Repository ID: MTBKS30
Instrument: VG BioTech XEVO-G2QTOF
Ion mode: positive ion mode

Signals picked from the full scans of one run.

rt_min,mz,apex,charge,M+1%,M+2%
4.79,453.268,2.9e2,-,-,-
4.79,471.281,3.6e2,-,-,-
4.80,569.238,3.3e2,-,-,-
4.81,299.163,3.1e2,-,-,-
4.81,624.297,5.5e2,-,-,-
4.81,453.258,3.5e2,-,-,-
4.82,471.267,3.7e2,-,-,-
4.82,125.095,3.6e2,-,-,-
4.82,125.098,3.8e2,-,-,-
4.82,299.166,3.2e2,-,-,-
4.83,207.161,5.3e2,-,-,-
4.83,110.022,4.3e2,-,-,-
4.83,607.265,3.0e2,-,-,-
4.84,186.957,4.0e2,-,-,-
4.84,569.240,5.0e2,-,-,-
4.85,207.158,5.8e2,-,-,-
4.85,191.141,4.4e2,-,-,-
4.85,128.951,4.1e2,-,-,-
4.86,610.304,3.2e2,-,-,-
4.86,460.222,5.6e2,-,-,-
4.86,423.291,2.9e2,-,-,-
4.86,195.140,2.9e2,-,-,-
4.87,169.977,4.0e2,-,-,-
4.87,497.178,7.6e2,1,32,16
4.87,112.018,4.1e2,-,-,-
4.87,175.149,3.9e2,-,-,-
4.87,497.190,4.4e2,-,-,-
4.87,195.138,3.0e2,-,-,-
4.88,593.293,4.0e2,-,-,-
4.88,135.117,4.7e2,-,-,-
4.88,213.152,3.6e2,-,-,-
4.88,175.146,4.3e2,-,-,-
4.88,497.167,3.3e2,-,-,-
4.89,130.965,4.1e2,-,-,-
4.89,497.179,4.2e2,-,-,-
4.89,592.293,7.7e2,-,-,-
4.90,186.958,3.1e2,-,-,-
4.90,810.342,3.8e2,-,-,-
4.91,593.293,3.0e2,-,-,-
4.91,608.288,4.3e2,-,-,-
4.91,505.207,3.6e2,-,-,-
4.91,186.954,3.2e2,-,-,-
4.92,590.280,3.1e2,-,-,-
4.93,169.979,3.9e2,-,-,-
4.93,327.232,4.6e2,-,-,-
4.94,441.303,5.2e2,-,-,-
4.95,128.951,3.2e2,-,-,-
4.95,112.017,3.8e2,-,-,-
4.96,387.669,3.2e2,2,63,-
4.96,625.255,6.1e2,-,-,-
4.96,123.080,3.0e2,-,-,-
4.96,379.168,3.6e2,-,-,-
4.97,626.262,5.7e2,-,-,-
4.97,125.096,4.4e2,-,-,-
4.97,112.018,4.4e2,-,-,-
4.97,576.297,4.8e2,-,-,-
4.97,794.356,3.7e2,-,-,-
4.97,608.302,3.1e2,-,-,-
4.97,551.233,2.9e2,-,-,-
4.98,125.097,4.6e2,-,-,-
4.98,420.189,6.1e2,1,22,-
4.98,459.311,4.8e2,-,-,-
4.99,626.274,6.5e2,-,-,-
4.99,365.146,5.1e2,-,-,-
4.99,813.338,3.4e2,-,-,-
4.99,425.270,3.2e2,-,-,-
4.99,792.339,6.4e2,-,-,-
4.99,345.241,4.7e2,-,-,-
4.99,405.273,4.2e2,-,-,-
4.99,551.223,3.1e2,-,-,-
4.99,423.293,7.6e2,-,-,-
4.99,608.289,7.3e2,-,-,-
4.99,378.666,5.9e2,-,-,-
4.99,607.270,5.0e2,-,-,-
4.99,387.669,3.2e2,2,47,-
4.99,327.230,7.6e2,-,-,-
4.99,187.059,3.6e2,-,-,-
5.00,309.223,3.4e2,-,-,-
5.00,186.959,3.1e2,-,-,-
5.00,420.181,4.1e2,1,36,-
5.00,365.140,4.0e2,-,-,-
5.00,127.040,3.1e2,-,-,-
5.00,753.302,3.0e2,1,65,-
5.00,753.341,7.3e2,1,37,-
5.00,792.334,4.6e2,-,-,-
5.00,327.235,6.7e2,-,-,-
5.00,626.267,3.5e2,-,-,-
5.00,441.285,3.0e2,-,-,-
5.01,812.377,3.7e2,-,-,-
5.01,125.098,3.2e2,-,-,-
5.01,553.249,4.0e2,-,-,-
5.01,535.253,3.5e2,-,-,-
5.01,535.231,5.2e2,-,-,-
5.01,754.340,3.9e2,-,-,-
5.02,753.318,7.6e2,1,61,-
5.03,535.240,6.4e2,-,-,-
5.03,624.266,3.9e2,-,-,-
5.03,171.150,3.2e2,-,-,-
5.04,365.143,3.3e2,-,-,-
5.04,441.294,3.2e2,-,-,-
5.04,624.276,5.1e2,-,-,-
5.04,665.311,2.9e2,-,-,-
5.05,128.953,3.8e2,-,-,-
5.05,647.312,3.6e2,-,-,-
5.05,810.380,3.2e2,-,-,-
5.05,624.291,3.7e2,-,-,-
5.06,608.286,3.8e2,-,-,-
5.07,794.357,3.5e2,-,-,-
5.07,169.978,4.2e2,-,-,-
5.07,381.136,3.2e2,-,-,-
5.07,533.227,6.6e2,-,-,-
5.07,128.951,4.0e2,-,-,-
5.07,110.020,4.8e2,-,-,-
5.07,590.276,3.6e2,-,-,-
5.07,810.348,2.9e2,-,-,-
5.08,551.240,6.5e2,-,-,-
5.08,590.282,4.2e2,-,-,-
5.08,112.018,6.0e2,-,-,-
5.08,551.219,4.4e2,-,-,-
5.08,110.024,3.4e2,-,-,-
5.09,186.956,3.3e2,-,-,-
5.09,567.230,4.1e2,-,-,-
5.11,186.960,3.1e2,-,-,-
5.11,254.154,6.6e2,-,-,-
5.12,171.994,3.0e2,-,-,-
5.12,237.127,3.1e2,-,-,-
5.13,128.952,3.4e2,-,-,-
5.14,110.020,5.2e2,-,-,-
5.15,169.976,4.5e2,-,-,-
5.15,186.958,3.6e2,-,-,-
5.15,182.985,2.9e2,-,-,-
5.17,158.003,4.0e2,-,-,-
5.17,130.967,4.6e2,-,-,-
5.17,365.138,3.1e2,-,-,-
5.18,169.980,3.7e2,-,-,-
5.18,128.953,3.4e2,-,-,-
5.19,186.958,2.9e2,-,-,-
5.20,186.956,3.4e2,-,-,-
5.20,153.128,2.9e2,-,-,-
5.23,776.328,4.8e2,-,-,-
5.23,170.090,6.1e2,-,-,-
5.23,611.308,6.0e2,-,-,-
5.24,286.638,4.8e2,2,41,-
5.24,609.796,4.2e2,-,-,-
5.24,173.098,3.2e2,-,-,-
5.24,425.198,5.8e2,-,-,-
5.24,572.276,4.7e2,-,-,-
5.24,265.166,4.0e2,-,-,-
5.24,277.634,6.8e2,-,-,-
5.24,295.644,4.1e2,-,-,-
5.24,585.236,3.7e2,-,-,-
5.24,322.601,3.5e2,-,-,-
5.24,265.159,4.4e2,-,-,-
5.24,585.246,3.6e2,-,-,-
5.24,646.251,3.0e2,-,-,-
5.24,593.290,4.9e2,-,-,-
5.24,323.623,3.9e2,-,-,-
5.25,584.364,5.0e2,-,-,-
5.25,572.268,5.7e2,-,-,-
5.25,278.135,2.9e2,-,-,-
5.25,1216.552,3.1e2,-,-,-
5.25,646.239,3.0e2,-,-,-
5.26,593.274,3.7e2,-,-,-
5.26,584.373,3.9e2,-,-,-
5.26,585.231,3.7e2,-,-,-
5.27,1215.551,3.0e2,-,-,-
5.27,170.088,6.0e2,-,-,-
5.27,584.355,3.2e2,-,-,-
5.27,277.630,2.9e2,-,-,-
5.27,634.275,3.4e2,-,-,-
5.27,170.091,5.8e2,-,-,-
5.27,404.187,3.2e2,-,-,-
5.28,415.636,4.1e2,-,-,-
5.28,798.362,4.0e2,-,-,-
5.28,634.287,2.9e2,-,-,-
5.28,301.180,7.3e2,-,-,-
5.28,348.672,5.2e2,2,59,-
5.28,778.344,5.0e2,-,-,-
5.28,186.959,4.2e2,-,-,-
5.28,295.631,6.9e2,-,-,-
5.28,356.668,3.0e2,-,-,-
5.29,388.674,6.0e2,-,-,-
5.29,308.091,4.3e2,-,-,-
5.29,592.268,3.5e2,-,-,-
5.29,416.627,2.9e2,-,-,-
5.29,169.978,3.6e2,-,-,-
5.29,610.245,3.3e2,-,-,-
5.29,361.659,6.8e2,-,-,-
5.29,380.172,6.1e2,2,36,-
5.29,348.668,5.4e2,2,46,-
5.29,388.679,4.3e2,-,-,-
5.29,778.329,3.5e2,-,-,-
5.29,416.646,5.1e2,-,-,-
5.29,170.089,5.0e2,-,-,-
5.29,153.091,3.1e2,-,-,-
5.30,380.179,4.1e2,-,-,-
5.30,371.668,5.0e2,-,-,-
5.30,416.656,3.3e2,-,-,-
5.31,591.274,4.8e2,1,48,-
5.31,130.965,3.0e2,-,-,-
5.31,361.660,3.7e2,-,-,-
5.32,130.968,3.0e2,-,-,-
5.32,777.361,4.3e2,-,-,-
5.33,381.137,4.8e2,-,-,-
5.33,451.248,4.0e2,-,-,-
5.33,265.161,3.6e2,-,-,-
5.33,155.107,3.4e2,-,-,-
5.33,130.966,3.9e2,-,-,-
5.34,739.329,3.6e2,-,-,-
5.34,549.222,3.1e2,-,-,-
5.34,608.291,5.7e2,-,-,-
5.34,590.271,5.2e2,-,-,-
5.34,451.256,3.3e2,-,-,-
5.34,584.217,4.8e2,-,-,-
5.35,451.245,3.8e2,-,-,-
5.35,370.662,4.9e2,-,-,-
5.35,549.219,3.9e2,-,-,-
5.35,796.355,3.7e2,-,-,-
5.36,608.273,5.7e2,-,-,-
5.36,342.154,5.6e2,2,37,-
5.36,552.240,3.7e2,-,-,-
5.36,342.161,3.3e2,-,-,-
5.36,169.978,3.9e2,-,-,-
5.36,397.126,2.9e2,-,-,-
5.37,608.285,4.6e2,-,-,-
5.37,565.211,5.2e2,1,40,-
5.37,130.967,3.8e2,-,-,-
5.37,719.321,7.3e2,-,-,-
5.37,795.359,6.1e2,-,-,-
5.38,547.202,5.7e2,1,29,-
5.38,794.372,5.3e2,-,-,-
5.38,585.213,3.9e2,-,-,-
5.38,585.227,4.5e2,-,-,-
5.38,485.253,3.0e2,-,-,-
5.39,794.351,7.6e2,-,-,-
5.39,740.326,2.9e2,-,-,-
5.40,155.108,4.2e2,-,-,-
5.40,170.088,5.2e2,-,-,-
5.41,806.344,3.0e2,-,-,-
5.41,442.295,5.2e2,-,-,-
5.42,186.959,3.2e2,-,-,-
5.42,442.312,7.3e2,-,-,-
5.42,576.302,5.6e2,-,-,-
5.42,794.362,4.1e2,-,-,-
5.42,590.286,3.8e2,-,-,-
5.43,501.322,4.0e2,-,-,-
5.43,608.272,3.0e2,-,-,-
5.43,424.290,5.0e2,-,-,-
5.43,608.290,3.2e2,-,-,-
5.43,610.314,3.0e2,-,-,-
5.44,255.210,3.4e2,-,-,-
5.44,796.370,2.9e2,-,-,-
5.44,443.310,4.0e2,-,-,-
5.44,128.950,3.7e2,-,-,-
5.44,805.322,3.2e2,-,-,-
5.44,708.360,4.5e2,-,-,-
5.44,153.126,2.9e2,-,-,-
5.44,768.403,5.1e2,-,-,-
5.44,130.966,4.0e2,-,-,-
5.45,142.124,3.1e2,-,-,-
5.45,405.281,5.4e2,-,-,-
5.45,738.327,4.2e2,-,-,-
5.45,283.171,3.9e2,-,-,-
5.46,583.217,3.4e2,-,-,-
5.46,186.960,3.0e2,-,-,-
5.46,737.327,6.5e2,-,-,-
5.46,112.018,5.2e2,-,-,-
5.46,110.020,4.6e2,-,-,-
5.46,707.386,2.9e2,-,-,-
5.47,594.296,3.4e2,-,-,-
5.47,576.292,3.1e2,1,31,-
5.48,575.279,4.8e2,-,-,-
5.48,365.140,5.5e2,-,-,-
5.48,534.217,3.1e2,-,-,-
5.48,409.160,4.6e2,-,-,-
5.48,423.297,3.7e2,-,-,-
5.49,125.096,3.1e2,-,-,-
5.49,365.145,6.3e2,-,-,-
5.49,552.244,3.7e2,-,-,-
5.49,436.253,3.2e2,-,-,-
5.49,267.177,3.6e2,-,-,-
5.50,283.207,5.3e2,-,-,-
5.50,285.184,4.6e2,-,-,-
5.50,548.211,3.6e2,1,36,-
5.50,407.209,3.4e2,-,-,-
5.50,435.252,6.7e2,-,-,-
5.50,311.205,5.2e2,-,-,-
5.50,283.204,6.8e2,-,-,-
5.50,552.240,3.7e2,-,-,-
5.50,239.181,3.2e2,-,-,-
5.50,409.169,7.0e2,-,-,-
5.50,435.259,6.2e2,-,-,-
5.50,552.224,3.5e2,-,-,-
5.51,548.206,3.5e2,-,-,-
5.51,391.158,3.0e2,-,-,-
5.52,453.268,5.2e2,-,-,-
5.52,534.224,4.2e2,-,-,-
5.52,560.302,6.7e2,-,-,-
5.53,435.259,4.5e2,-,-,-
5.53,128.950,3.4e2,-,-,-
5.53,408.265,3.1e2,-,-,-
5.53,778.360,3.5e2,-,-,-
5.54,169.976,3.2e2,-,-,-
5.54,186.956,3.8e2,-,-,-
5.54,574.282,7.4e2,-,-,-
5.54,566.212,3.0e2,-,-,-
5.55,618.264,3.4e2,-,-,-
5.55,639.176,4.8e2,-,-,-
5.56,151.076,3.5e2,-,-,-
5.56,778.365,3.4e2,-,-,-
5.56,549.209,3.1e2,-,-,-
5.56,551.227,3.0e2,-,-,-
5.56,469.252,2.9e2,-,-,-
5.56,529.191,4.3e2,-,-,-
5.56,299.154,3.3e2,-,-,-
5.57,1085.482,6.5e2,-,-,-
5.57,431.228,5.3e2,-,-,-
5.57,158.964,4.8e2,-,-,-
5.57,1183.468,4.8e2,1,48,-
5.57,529.197,4.4e2,-,-,-
5.57,619.269,3.5e2,-,-,-
5.57,171.091,3.7e2,-,-,-
5.57,639.187,7.1e2,-,-,-
5.58,1123.492,5.6e2,1,30,-
5.58,153.127,3.9e2,-,-,-
5.58,1184.439,3.9e2,1,90,-
5.58,451.247,3.4e2,-,-,-
5.58,299.165,6.2e2,-,-,-
5.58,431.220,5.0e2,-,-,-
5.58,1087.485,3.8e2,-,-,-
5.58,525.266,3.0e2,-,-,-
5.58,548.320,2.9e2,-,-,-
5.58,468.246,6.7e2,-,-,-
5.58,317.173,5.8e2,-,-,-
5.58,1165.449,5.1e2,1,76,-
5.58,1086.464,4.2e2,1,45,-
5.58,1183.457,7.4e2,-,-,-
5.59,1165.414,4.8e2,-,-,-
5.59,107.085,4.7e2,-,-,-
5.59,450.231,3.8e2,1,33,-
5.59,1204.479,6.1e2,1,35,18
5.59,1123.496,5.0e2,-,-,-
5.59,628.279,4.0e2,-,-,-
5.59,95.085,3.8e2,-,-,-
5.59,1104.492,6.1e2,-,-,-
5.59,1122.525,5.6e2,1,67,-
5.59,529.184,4.0e2,-,-,-
5.60,1183.441,6.9e2,-,-,-
5.60,696.187,3.3e2,-,-,-
5.60,431.223,6.0e2,-,-,-
5.60,1166.422,4.0e2,1,48,-
5.60,398.132,3.9e2,-,-,-
5.60,567.214,4.0e2,-,-,-
5.60,124.084,4.9e2,-,-,-
5.60,1086.474,4.7e2,1,56,-
5.60,151.076,4.4e2,-,-,-
5.60,1166.436,4.0e2,-,-,-
5.60,1165.458,3.4e2,-,-,-
5.61,317.176,6.2e2,-,-,-
5.61,529.191,3.0e2,-,-,-
5.61,1122.517,4.3e2,-,-,-
5.61,639.176,3.6e2,-,-,-
5.61,1103.515,3.5e2,-,-,-
5.61,566.223,4.4e2,-,-,-
5.62,1203.434,7.0e2,1,59,-
5.62,468.241,4.5e2,-,-,-
5.62,505.272,3.1e2,-,-,-
5.62,1122.493,4.5e2,-,-,-
5.62,397.137,4.7e2,-,-,-
5.63,595.250,6.1e2,-,-,-
5.63,1203.466,3.2e2,-,-,-
5.64,565.199,3.5e2,-,-,-
5.64,596.234,3.2e2,-,-,-
5.64,575.292,2.9e2,-,-,-
5.64,147.933,3.5e2,-,-,-
5.64,596.247,3.8e2,1,33,-
5.65,423.286,3.3e2,-,-,-
5.65,170.088,5.9e2,-,-,-
5.65,503.257,5.0e2,-,-,-
5.65,405.278,3.9e2,-,-,-
5.65,576.300,3.6e2,-,-,-
5.65,169.978,3.2e2,-,-,-
5.65,467.245,3.0e2,-,-,-
5.66,188.203,7.6e2,-,-,-
5.66,721.356,3.2e2,-,-,-
5.66,188.201,6.6e2,-,-,-
5.66,721.340,5.8e2,-,-,-
5.66,594.294,4.1e2,-,-,-
5.66,574.294,3.6e2,-,-,-
5.66,483.313,3.1e2,-,-,-
5.66,721.327,2.9e2,-,-,-
5.67,406.207,3.8e2,-,-,-
5.67,722.350,2.9e2,-,-,-
5.68,186.956,3.3e2,-,-,-
5.68,188.198,5.2e2,-,-,-
5.68,139.112,4.2e2,-,-,-
5.68,520.281,4.5e2,-,-,-
5.68,130.966,3.6e2,-,-,-
5.68,595.233,4.5e2,-,-,-
5.69,549.321,2.9e2,-,-,-
